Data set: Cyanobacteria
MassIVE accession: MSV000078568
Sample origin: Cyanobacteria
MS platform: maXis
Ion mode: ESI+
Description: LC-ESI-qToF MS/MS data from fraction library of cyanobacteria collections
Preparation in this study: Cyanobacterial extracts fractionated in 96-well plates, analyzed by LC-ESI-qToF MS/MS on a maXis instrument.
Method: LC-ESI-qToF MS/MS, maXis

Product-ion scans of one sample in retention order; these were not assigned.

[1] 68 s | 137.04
<moz>68.47 90.48 97.99 99.49 99.95 100.49 107.00 107.50 108.49 116.00 119.02 126.04 127.51 134.95</moz>
<h>10 39 43 29 9 9 100 14 24 98 9 14 19 10</h>

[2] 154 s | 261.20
<moz>115.12 132.02 135.06 150.96 162.97 179.97 202.04 213.92 219.13 219.96 227.17 258.95 259.08 261.13</moz>
<h>8 11 9 9 11 12 9 10 9 9 8 10 12 100</h>

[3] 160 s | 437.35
<moz>109.07 214.12 216.95 255.05 256.91 281.88 282.10 292.02 293.07 334.01 336.00 363.98 407.72 437.23</moz>
<h>9 9 10 10 8 8 8 9 9 9 9 12 8 100</h>

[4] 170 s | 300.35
<moz>61.75 123.09 140.14 156.45 162.97 171.07 221.00 223.13 225.11 270.43 298.13 300.18 300.28 300.62</moz>
<h>5 6 13 5 8 5 5 6 8 6 8 7 100 6</h>

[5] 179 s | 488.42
<moz>117.07 243.10 310.13 318.60 361.15 412.28 413.26 414.26 449.72 451.15 454.43 470.29 471.29 488.30</moz>
<h>5 4 4 5 4 5 6 7 4 4 4 4 5 100</h>

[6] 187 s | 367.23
<moz>130.17 190.07 232.03 242.13 245.11 267.15 269.21 271.07 289.10 297.56 319.62 365.23 367.13 367.21</moz>
<h>12 11 17 10 11 13 11 11 10 11 11 13 100 12</h>

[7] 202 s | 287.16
<moz>59.42 121.00 128.06 181.11 187.01 209.13 223.20 227.25 242.17 246.01 273.09 285.17 285.21 287.08</moz>
<h>5 5 5 5 6 5 6 5 5 6 6 10 5 100</h>

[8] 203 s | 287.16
<moz>63.46 100.07 132.97 137.10 145.10 162.97 180.59 187.01 225.10 228.04 267.08 268.38 285.17 287.08</moz>
<h>3 7 3 3 4 3 3 6 3 3 3 3 19 100</h>

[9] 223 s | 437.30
<moz>169.08 221.12 255.10 279.15 288.93 296.13 357.20 371.19 396.85 434.29 435.18 435.27 437.19 437.24</moz>
<h>8 8 8 8 8 9 18 8 8 9 9 10 100 13</h>

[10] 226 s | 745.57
<moz>165.06 226.96 255.13 264.97 279.14 332.19 344.03 349.30 350.04 363.00 415.25 437.19 437.52 438.19</moz>
<h>7 7 7 9 7 7 9 7 7 7 11 100 9 30</h>

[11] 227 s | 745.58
<moz>156.13 283.14 325.02 350.22 366.08 369.62 418.77 437.19 438.20 448.29 555.12 618.61 622.96 653.11</moz>
<h>9 11 8 11 8 8 8 100 28 13 8 8 8 9</h>

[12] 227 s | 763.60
<moz>226.95 273.14 292.89 336.61 337.13 349.22 389.24 436.26 437.19 438.19 439.19 453.17 492.87 550.63</moz>
<h>9 8 8 8 8 8 9 8 100 13 8 17 8 9</h>
